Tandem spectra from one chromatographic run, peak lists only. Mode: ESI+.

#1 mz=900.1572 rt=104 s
116.0708 2925,
136.0755 2705,
262.1082 555,
279.1339 9999,
280.1381 1711

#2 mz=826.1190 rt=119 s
146.0598 452,
188.0709 4235,
189.0737 330,
205.0973 1811,
540.0107 233,
622.0284 9999,
623.0307 1722,
624.0335 207

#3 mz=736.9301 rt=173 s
86.0976 1285,
116.0663 377,
120.0812 335,
155.0807 392,
169.1348 306,
171.0765 388,
200.1414 655,
213.1240 9999,
214.1261 1584,
228.1328 452,
231.0993 395,
254.1515 306,
296.2024 310,
300.1150 310,
308.2012 324,
312.1879 324,
313.1902 292,
384.1929 352,
413.2426 445,
417.7445 384,
427.2636 310,
474.2335 491,
531.3011 363,
620.3340 345,
638.3460 1136,
639.3547 331,
722.8244 399,
735.3978 374

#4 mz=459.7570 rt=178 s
147.0765 1969,
171.1506 9999,
176.0754 1424,
185.1632 1683,
187.1474 1761,
189.0314 1243,
198.1572 1865,
200.1747 1295,
202.1003 1814,
213.1346 1269,
245.0983 1269,
248.0898 1243,
312.1623 1554,
326.1076 1321,
332.1582 1243,
342.1819 1528,
347.1444 1994,
350.1653 2228,
360.6917 1528,
379.2277 1243,
390.0898 1348,
395.1552 1373,
400.1804 1321,
427.2676 1658,
442.2047 1477,
443.2366 1321,
457.1633 1321,
457.2869 2047

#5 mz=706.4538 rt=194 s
115.0846 1339,
120.0811 1339,
129.0976 1460,
143.0889 1136,
145.0591 1400,
155.0812 2008,
187.1503 1339,
213.1227 1197,
226.9514 1116,
253.1763 1420,
258.1144 1237,
280.1760 1318,
285.1725 1561,
354.2236 1116,
369.2003 1359,
414.1971 1400,
459.7717 1379,
467.2608 1197,
510.2681 1643,
525.2927 1400,
532.3933 1217,
593.2681 1664,
594.3742 1501,
605.9742 1237,
606.3049 1460,
609.3402 1440,
703.3566 1297,
706.4513 9999

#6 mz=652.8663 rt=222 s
116.0732 4436,
129.1011 3286,
169.1334 3237,
170.0639 1919,
184.1595 1559,
199.1764 1487,
207.0644 1583,
242.1500 1726,
296.1917 2230,
310.1393 3764,
342.1700 1367,
358.2137 3357,
381.2097 2925,
409.2086 9999,
426.2195 1559,
455.2632 4221,
474.7503 1367,
480.2816 4699,
508.2760 5419,
509.2789 3381,
541.9549 1534,
583.3287 6088,
584.3287 1798,
589.1429 1415,
606.3570 1655,
607.3464 1894,
638.3519 1919,
649.3234 1534

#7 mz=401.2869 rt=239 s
115.9596 1319,
137.0571 472,
145.0971 500,
152.0826 528,
167.0815 1278,
169.0442 639,
207.1354 569,
212.8958 597,
228.9946 486,
232.8828 653,
236.8854 611,
237.1518 778,
250.9726 666,
263.0748 597,
270.1328 486,
289.8975 542,
291.9419 472,
298.9394 680,
309.9518 625,
311.2709 528,
325.0173 666,
325.1109 472,
331.0326 597,
333.0614 597,
370.1996 666,
373.9455 500,
398.3481 500,
401.2884 9999

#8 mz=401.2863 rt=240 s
80.9527 498,
93.0684 629,
107.0461 553,
112.0849 509,
115.9648 618,
132.9269 444,
134.9702 444,
136.9495 509,
181.0947 466,
198.0558 466,
202.9087 455,
245.0783 542,
255.0332 520,
255.9513 531,
258.1983 433,
260.1731 574,
267.0764 444,
277.0243 520,
279.9918 433,
291.1174 488,
295.9677 542,
339.1206 433,
351.2316 433,
352.1827 520,
373.9736 682,
398.3394 650,
399.3402 1105,
401.2856 9999

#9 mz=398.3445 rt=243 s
85.0662 887,
110.0695 960,
113.9623 489,
115.9593 543,
136.9494 652,
153.0576 670,
178.9079 507,
183.1146 489,
189.0631 688,
216.0200 543,
219.0187 634,
235.0650 815,
238.1577 670,
284.0927 580,
295.1474 561,
310.1133 652,
310.9919 761,
312.1737 453,
313.2842 399,
319.0517 851,
320.1656 489,
391.9850 1214,
398.3425 9999

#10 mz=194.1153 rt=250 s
79.0587 1044,
105.0737 824,
107.0489 3974,
133.0640 421,
135.0445 9999,
136.0474 439,
149.1081 641,
154.9952 732,
165.0025 861,
180.0249 586,
194.1165 861

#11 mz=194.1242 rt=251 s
80.0469 345,
106.0652 690,
107.0480 5605,
130.0679 690,
131.9534 759,
134.9035 448,
135.0441 9999,
136.0473 569,
138.0386 828,
150.0556 914,
152.0805 569,
155.0714 603,
170.9095 431

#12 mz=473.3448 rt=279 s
80.9475 571,
82.9456 247,
101.0305 333,
108.0757 542,
186.0511 247,
187.0403 457,
200.9609 476,
208.0632 200,
212.0281 238,
262.9021 533,
265.7842 219,
268.9269 266,
271.0920 381,
290.9031 247,
296.9490 323,
299.1234 409,
303.1849 371,
311.2373 342,
312.9397 257,
328.1491 266,
336.2440 209,
336.8643 323,
364.9521 371,
420.1957 266,
431.2731 666,
435.2510 342,
470.2009 190,
473.3471 9999

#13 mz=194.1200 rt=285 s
91.0558 421,
93.0708 465,
103.9472 438,
107.0485 4130,
108.0533 228,
118.9191 237,
129.0220 325,
130.8497 325,
134.9285 325,
135.0444 9999,
136.0487 1632,
137.0399 325,
137.1075 325,
140.9498 289,
141.9997 482,
148.1139 377,
151.9494 211,
160.0109 447,
163.0654 351,
167.9171 403,
175.9197 333,
179.9670 500,
194.1198 474

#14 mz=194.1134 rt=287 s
84.9600 574,
104.9963 695,
105.0436 801,
105.0660 423,
107.0479 5995,
134.8967 544,
135.0440 9999,
136.0478 559,
149.1115 393,
150.0134 559,
150.9457 1042,
151.0274 861,
168.9383 574,
169.1395 619,
186.0207 423,
192.1185 725

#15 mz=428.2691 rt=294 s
107.0877 207,
159.1161 323,
161.1360 204,
199.1481 211,
213.1627 529,
215.1798 326,
227.1428 225,
245.1540 553,
261.1830 286,
337.2518 389,
355.2636 9999,
356.2681 3169,
357.2697 444,
373.2734 553,
374.2763 238,
411.2238 686

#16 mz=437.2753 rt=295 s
85.0670 1260,
155.1096 1063,
159.1153 1221,
161.1303 1023,
173.1332 925,
197.1340 945,
207.1424 827,
209.1344 1043,
212.2521 807,
245.1533 1555,
247.1711 866,
253.1376 807,
269.0956 807,
355.2311 1359,
355.2643 9999,
356.2651 3701,
357.2754 1339,
373.1848 1043,
405.1722 1279,
407.1649 1004,
408.2232 807,
409.1822 6220,
410.1869 1889,
411.1698 1476,
427.1942 5707,
428.1962 1339,
429.1962 2342,
434.2914 787

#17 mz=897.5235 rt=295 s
80.9473 708,
86.0976 386,
355.2581 372,
356.2658 808,
357.1552 240,
373.2911 215,
390.2111 207,
431.2746 1948,
432.2775 801,
447.2390 265,
453.2597 2187,
454.2635 576,
471.2683 508,
489.2341 9999,
490.2395 4228,
491.2339 3003,
492.2376 912,
591.6203 247,
642.3853 204,
857.5311 218,
859.4445 200,
861.5404 643

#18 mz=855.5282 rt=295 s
129.1034 691,
199.1073 543,
215.1440 568,
355.2648 1407,
361.8745 568,
431.2783 1975,
432.2753 1185,
442.1867 518,
447.2433 7197,
448.2408 1357,
449.2586 876,
453.2567 2778,
456.0097 864,
465.2506 8915,
466.2485 1741,
483.2954 593,
484.2724 1136,
589.2430 716,
615.3729 630,
620.8456 580,
634.8909 518,
651.4143 518,
651.7732 568,
660.4078 741,
745.3561 531,
773.0420 506,
783.7213 555,
855.5269 9999

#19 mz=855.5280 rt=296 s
101.0712 793,
110.0687 518,
196.1404 466,
339.2136 550,
355.2676 455,
373.2696 476,
397.1980 423,
431.2800 910,
447.2417 3237,
448.2549 1439,
453.2622 1767,
465.2500 5214,
466.2587 1979,
467.2595 963,
469.2542 402,
483.2742 963,
484.2683 698,
546.6386 402,
555.2495 539,
592.8019 603,
609.1631 497,
641.6743 539,
651.2145 571,
655.2604 635,
797.2781 413,
847.9592 487,
852.2404 487,
855.5317 9999

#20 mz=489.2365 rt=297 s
80.9479 5512,
82.9452 3120,
159.1158 832,
163.1129 918,
210.1337 901,
227.1443 1283,
241.1667 849,
355.2734 1265,
357.2669 1005,
393.2035 1647,
411.2273 1733,
423.2477 849,
429.2253 2893,
431.2742 6152,
432.2844 1647,
433.2451 2357,
435.2431 1351,
438.7466 1022,
447.2403 9999,
448.2453 901,
449.2794 901,
451.2392 1109,
453.2529 8490,
454.2593 3552,
465.2553 8178,
466.2566 3276,
483.2642 2097,
489.2386 1907

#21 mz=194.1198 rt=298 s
98.0616 705,
107.0487 4702,
108.0505 1507,
113.0206 595,
116.0646 359,
122.0821 415,
134.0971 581,
135.0447 9999,
136.0460 415,
137.0762 539,
153.9924 359,
166.9998 719,
168.9263 415,
192.1124 553

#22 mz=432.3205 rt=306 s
91.9810 8054,
109.1051 7359,
158.9638 8194,
162.9235 5279,
173.1334 6669,
183.1095 6110,
188.0667 4027,
188.9167 7084,
190.1630 4167,
211.1505 4167,
220.1424 5974,
221.0250 4860,
221.8953 5555,
245.1902 5834,
271.0032 5000,
272.8629 5139,
278.0443 6944,
285.1138 5139,
297.0227 4724,
298.8688 4724,
309.9043 5555,
386.3081 6110,
399.0851 4167,
409.0452 4027,
414.3002 9999,
415.2997 4860,
416.2344 4860,
428.2189 5279

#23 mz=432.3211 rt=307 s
118.9438 8164,
137.9622 5165,
139.0347 5335,
145.1029 8665,
168.9345 5501,
173.1304 8334,
186.9137 5666,
209.0954 5832,
227.0109 9167,
248.0141 9332,
252.0717 5832,
268.9489 9999,
275.0163 4333,
287.9417 5832,
290.9679 5335,
302.9160 4666,
304.8365 6664,
315.1060 8665,
323.0719 7331,
333.0428 4333,
335.8824 6664,
367.1538 5335,
384.8272 4333,
414.2940 7331,
430.0205 5335,
430.2596 4666

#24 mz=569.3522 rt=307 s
90.9786 738,
159.1661 627,
199.1865 664,
232.9196 775,
233.9349 886,
279.0480 627,
294.8859 1033,
297.0171 959,
298.8977 535,
326.8345 664,
328.9198 775,
336.1522 627,
349.0066 572,
352.8696 701,
355.0081 682,
392.9776 1273,
408.9178 554,
448.2475 572,
451.2058 627,
472.2929 554,
475.0088 756,
493.1411 812,
505.1357 498,
505.1852 830,
530.9114 517,
564.3277 812,
566.4185 572,
569.3552 9999

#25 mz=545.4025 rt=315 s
81.0681 466,
140.9518 480,
157.1355 946,
194.9375 582,
220.9393 495,
231.0188 466,
237.1333 640,
242.9304 568,
249.0132 451,
257.0746 684,
288.9011 451,
298.9188 1005,
310.1099 640,
310.8843 553,
330.1272 859,
349.8356 451,
372.9861 640,
384.7817 422,
434.8121 422,
441.9322 422,
459.8322 480,
466.2407 684,
469.7649 1106,
493.8601 553,
511.2018 1019,
521.0088 582,
530.0333 393,
545.4014 9999

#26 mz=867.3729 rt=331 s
80.9521 504,
82.9467 549,
84.0440 504,
102.0475 579,
133.9869 742,
136.0744 549,
140.0288 757,
185.0937 519,
233.1325 608,
251.1271 549,
253.1113 698,
259.1310 712,
287.0291 875,
326.9182 504,
402.9010 623,
451.9410 668,
453.1698 9999,
454.1748 2374,
455.1640 1395,
494.8336 638,
517.1558 757,
621.1029 846,
625.7897 638,
657.4622 608,
707.6790 519,
744.6607 890,
775.0515 623,
784.0895 534

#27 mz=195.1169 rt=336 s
77.0392 939,
85.0265 668,
91.0526 960,
95.0504 877,
97.9534 710,
98.0458 689,
98.0610 668,
100.0749 856,
107.0488 9999,
108.0530 814,
114.9451 835,
135.0443 7016,
136.0493 2673,
151.1196 1064,
154.0709 877,
156.9675 1169,
170.9152 877,
178.9287 814,
195.1165 564

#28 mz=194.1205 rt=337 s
85.9449 499,
90.9021 820,
95.0406 641,
107.0486 9481,
108.9863 767,
120.0800 695,
121.0318 891,
123.0768 464,
125.0359 570,
125.0757 1283,
131.9746 784,
135.0447 9999,
152.9324 499,
175.9998 446

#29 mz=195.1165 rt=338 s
95.0516 922,
107.0482 4887,
108.0532 1871,
135.0436 9999,
136.0491 559,
150.0562 517,
154.9383 503,
172.9182 615

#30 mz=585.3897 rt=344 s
80.0594 790,
80.9446 731,
158.9567 691,
198.9826 771,
230.1601 1146,
263.8556 948,
274.9164 1186,
342.8896 652,
454.2935 1739,
454.8219 672,
455.2977 830,
455.8197 632,
472.3035 3003,
488.8386 771,
504.8904 870,
507.1953 474,
513.4747 613,
526.9454 1028,
530.0457 1067,
530.8755 613,
553.9637 652,
557.9854 672,
567.3621 1008,
568.3535 870,
573.5457 514,
585.3928 9999

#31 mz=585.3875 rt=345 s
80.9488 649,
128.9505 928,
166.9319 1322,
175.0327 835,
194.9446 1137,
250.1151 951,
256.8868 1114,
266.8921 649,
297.0179 835,
298.9864 1252,
306.8401 835,
367.1443 673,
371.0620 603,
382.8331 835,
390.8341 626,
438.1937 859,
450.8755 1345,
456.0392 859,
472.3152 1114,
473.3036 603,
475.9796 580,
482.8755 719,
486.0030 696,
496.2624 464,
515.2325 580,
544.3936 719,
567.3640 626,
585.3900 9999

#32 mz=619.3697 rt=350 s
186.9636 502,
269.9425 533,
287.9477 565,
289.9453 735,
290.9210 464,
291.9422 415,
311.9496 363,
331.9565 1266,
333.9474 662,
351.9618 1077,
371.9694 432,
373.9759 704,
393.9714 2175,
394.9668 373,
395.9640 397,
413.9763 1388,
415.9715 1112,
416.9801 359,
455.9872 2402,
457.9893 394,
476.0009 1687,
477.9893 3818,
478.9834 701,
540.0057 9999,
541.0139 886,
558.0163 3344,
559.0209 415,
619.3708 934

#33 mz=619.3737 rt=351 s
269.9377 549,
289.9481 716,
291.9398 469,
292.9219 489,
309.9539 306,
329.9571 497,
331.9525 759,
351.9576 584,
353.9513 330,
354.9456 390,
373.9653 1110,
391.9788 680,
393.9709 2788,
413.9756 1193,
415.0012 322,
415.9738 1841,
434.9732 346,
455.9887 2123,
457.9786 386,
475.9944 2020,
477.9893 3610,
478.9895 378,
493.9982 457,
495.9931 421,
540.0037 9999,
541.0043 867,
558.0182 3427,
619.3750 926

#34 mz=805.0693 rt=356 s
357.2782 263,
415.2821 9999,
416.2855 2214,
417.2894 238,
433.2924 1715,
434.2967 342

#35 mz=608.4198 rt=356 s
135.1167 267,
161.1323 301,
163.1490 208,
215.1779 231,
247.1686 353,
261.1877 241,
275.2007 346,
339.2679 422,
340.2680 219,
357.2796 9999,
358.2815 2387,
359.2846 391,
403.2684 319,
412.2706 269,
431.2509 1485,
432.2538 251,
433.2515 248,
449.2579 2202,
450.2623 577,
467.2698 995,
468.2737 356,
599.9119 234

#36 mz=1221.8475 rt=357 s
357.2825 201,
437.2642 6596,
438.2668 1950,
823.5411 618,
824.5443 1369,
825.5482 1643,
826.5490 415,
827.5435 372,
828.5337 304,
829.5582 9999,
830.5596 5590,
831.5629 1556,
832.5660 413

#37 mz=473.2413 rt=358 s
80.9484 9999,
189.1629 1178,
219.0663 1398,
249.1890 1014,
293.1301 1096,
307.1116 904,
309.1478 1452,
310.0398 795,
325.1451 986,
357.0907 1369,
357.2751 1123,
358.2795 1069,
381.1322 1315,
395.2232 1014,
396.2437 1123,
413.2422 1506,
415.2815 8329,
416.2905 5507,
417.2764 3315,
431.2429 3369,
433.2793 712,
437.2650 9232,
438.2655 6464,
439.8679 1123,
449.2599 3122,
450.2828 740,
467.2863 904,
473.2373 1946

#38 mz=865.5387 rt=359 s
80.9475 1003,
82.9463 494,
164.9249 281,
243.0780 296,
247.0572 372,
289.1582 418,
299.1203 403,
357.2260 372,
358.2881 327,
415.2874 509,
437.2675 1915,
440.2116 274,
452.2123 380,
455.2622 418,
473.2395 9999,
474.2412 2005,
475.2389 3921,
476.2412 471,
479.2480 274,
533.1931 327,
573.2339 296,
655.1761 266,
660.7258 266,
704.3192 312,
723.1861 418,
773.1458 365,
802.2886 517,
810.5629 296

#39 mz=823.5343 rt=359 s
281.1429 624,
321.0617 591,
374.1136 887,
413.2782 756,
431.2386 1445,
431.2810 2776,
432.2803 608,
433.2107 723,
433.2365 657,
433.2875 1232,
435.2480 1774,
436.1331 640,
437.2030 1723,
437.2605 7094,
438.2738 690,
449.2542 5600,
450.2616 1445,
450.3197 673,
452.3079 1034,
467.2619 5419,
468.2758 804,
595.8649 640,
627.4366 1133,
627.8822 739,
729.0666 591,
747.7440 624,
821.5127 739,
823.5451 9999

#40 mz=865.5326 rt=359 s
80.9487 693,
82.9453 244,
120.0635 319,
158.9608 274,
200.9552 259,
357.2561 304,
357.2969 350,
363.1931 244,
379.0444 312,
415.2806 236,
434.2854 304,
436.2538 266,
437.2281 312,
437.2618 2108,
438.2586 936,
468.2820 251,
471.2203 639,
473.2412 9999,
474.2466 4848,
475.2381 4255,
476.2366 555,
548.2370 555,
623.8325 274,
675.1263 274,
692.1430 548,
713.1998 464,
745.2018 419,
816.9929 426

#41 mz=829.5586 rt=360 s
202.1224 219,
220.9950 233,
241.0715 242,
415.2728 483,
415.3112 278,
416.2867 313,
437.1944 1477,
437.2624 9999,
438.2009 385,
438.2697 1799,
439.2070 224,
439.2747 492,
447.2340 233,
449.2551 336,
455.2703 278,
474.2446 269,
563.3005 233,
627.3892 273,
755.5356 233,
757.5080 331,
825.5353 358

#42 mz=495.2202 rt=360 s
86.0593 453,
103.9528 495,
155.1051 887,
176.9807 1010,
185.0783 639,
186.0736 1072,
226.9476 721,
256.2164 763,
300.2487 619,
323.1652 907,
345.2038 701,
358.2780 866,
361.2244 928,
367.1799 1010,
395.2260 619,
413.2447 721,
415.2801 742,
419.2549 1175,
433.2778 557,
437.2135 515,
437.2663 9999,
437.3399 701,
438.2690 1092,
439.2826 515,
449.2491 1299,
455.2664 1072,
493.2280 495

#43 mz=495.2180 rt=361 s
90.9775 1161,
124.0835 937,
188.9761 446,
240.1141 915,
257.0946 870,
277.0988 491,
291.8926 781,
298.9805 870,
301.0150 625,
304.8872 1227,
357.1930 759,
358.9682 1205,
405.2387 714,
431.2491 893,
432.1878 625,
433.2780 781,
437.2629 9999,
438.2674 3347,
441.2245 513,
443.2122 714,
447.1744 781,
468.2721 1049,
471.2289 804,
476.2146 446

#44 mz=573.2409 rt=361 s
128.9541 1093,
178.0864 609,
181.0247 752,
206.1318 771,
210.1253 520,
241.9404 609,
252.8908 573,
272.9996 663,
310.9251 520,
314.8845 842,
342.9512 502,
347.9682 627,
373.9542 502,
375.0578 716,
396.8554 681,
406.8644 860,
415.2783 609,
419.2518 699,
437.2630 9999,
438.2654 2275,
439.2783 1057,
440.2714 771,
446.4641 860,
453.2509 555,
511.2327 555,
521.1649 538,
529.1922 573,
573.2379 1470

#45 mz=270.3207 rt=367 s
90.0533 4941,
93.0682 7059,
100.1121 5531,
102.1267 9999,
164.9349 5058,
184.2035 5765,
217.1900 4589,
230.2477 3764,
238.1713 2589,
253.1968 2941

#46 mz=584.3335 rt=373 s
90.9742 956,
128.9556 1044,
158.9647 1695,
190.0437 891,
232.9124 609,
240.9037 804,
246.9469 717,
251.1643 587,
252.9655 1108,
256.1411 717,
256.9073 826,
294.0182 717,
316.8774 1152,
334.8510 891,
334.9211 630,
336.9349 696,
347.1149 1152,
350.8326 978,
416.2930 870,
455.9818 652,
478.8666 652,
501.0216 717,
513.2160 587,
566.3333 1087,
573.1702 652,
581.3600 956,
581.4390 804,
584.3335 9999

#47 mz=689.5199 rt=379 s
80.9491 540,
164.9219 663,
166.0980 555,
190.9458 633,
203.9075 633,
216.9357 941,
226.9474 1357,
227.0670 525,
284.8858 494,
284.9529 571,
296.0186 602,
310.9253 509,
320.9636 617,
321.9068 771,
348.1330 695,
355.2607 509,
400.1653 586,
411.2667 509,
412.8042 463,
437.1909 586,
483.3015 555,
495.1826 540,
555.3438 725,
574.8325 494,
606.9239 1019,
622.4460 1003,
669.5309 710,
689.5154 9999

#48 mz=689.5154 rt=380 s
80.9461 1102,
97.0272 821,
128.9561 842,
200.9507 1210,
213.1682 1058,
216.9203 886,
226.9573 2593,
254.8968 713,
264.9229 1166,
282.8890 907,
295.2078 1037,
330.9731 1210,
340.8644 1037,
346.7859 950,
348.9065 734,
378.9126 1598,
388.8441 864,
416.2942 1468,
418.8902 734,
422.2063 1274,
472.2753 994,
478.0130 778,
499.0722 929,
556.1755 756,
631.0472 734,
645.2885 1404,
686.4460 864,
689.5216 9999

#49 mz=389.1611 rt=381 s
80.9493 1449,
81.0715 942,
82.9451 870,
91.0523 1498,
105.0680 676,
113.0073 1280,
138.9895 1401,
169.1016 918,
182.8974 773,
211.0271 2367,
212.0271 1087,
223.0941 773,
229.0309 7245,
247.0453 9999,
248.0502 1981,
271.0382 821,
287.0585 5195,
288.0522 870,
288.2904 1449,
289.0538 1087,
305.0641 1836,
306.0660 773,
323.0787 6762,
324.0869 1787,
331.2046 773,
333.1619 893,
386.2343 870,
386.2889 1063

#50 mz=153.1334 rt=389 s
82.0636 3401,
96.0805 9999,
98.0800 2680,
111.0906 5154,
124.0871 3401,
125.1042 8247,
133.9999 3401,
136.0990 4535,
139.0638 7317,
151.0497 4945

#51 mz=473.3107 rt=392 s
80.9503 612,
82.9407 714,
91.0527 1183,
123.0824 1020,
184.8831 1102,
200.9542 4326,
224.9131 816,
227.2063 1285,
240.2393 878,
359.1315 796,
395.2288 653,
398.3241 1000,
411.1576 735,
414.2790 1285,
453.2439 531,
471.3361 510,
473.3125 9999

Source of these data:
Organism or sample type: Bacteroides dorei
Instrument: maXis
Preparation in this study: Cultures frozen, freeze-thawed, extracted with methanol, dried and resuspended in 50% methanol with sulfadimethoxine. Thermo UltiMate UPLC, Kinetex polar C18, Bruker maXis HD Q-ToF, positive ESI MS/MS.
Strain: Bacteroides dorei 5_1_36/D4
Time: 72 h anaerobic incubation
Material: bacterial culture
Extract: methanol
Method: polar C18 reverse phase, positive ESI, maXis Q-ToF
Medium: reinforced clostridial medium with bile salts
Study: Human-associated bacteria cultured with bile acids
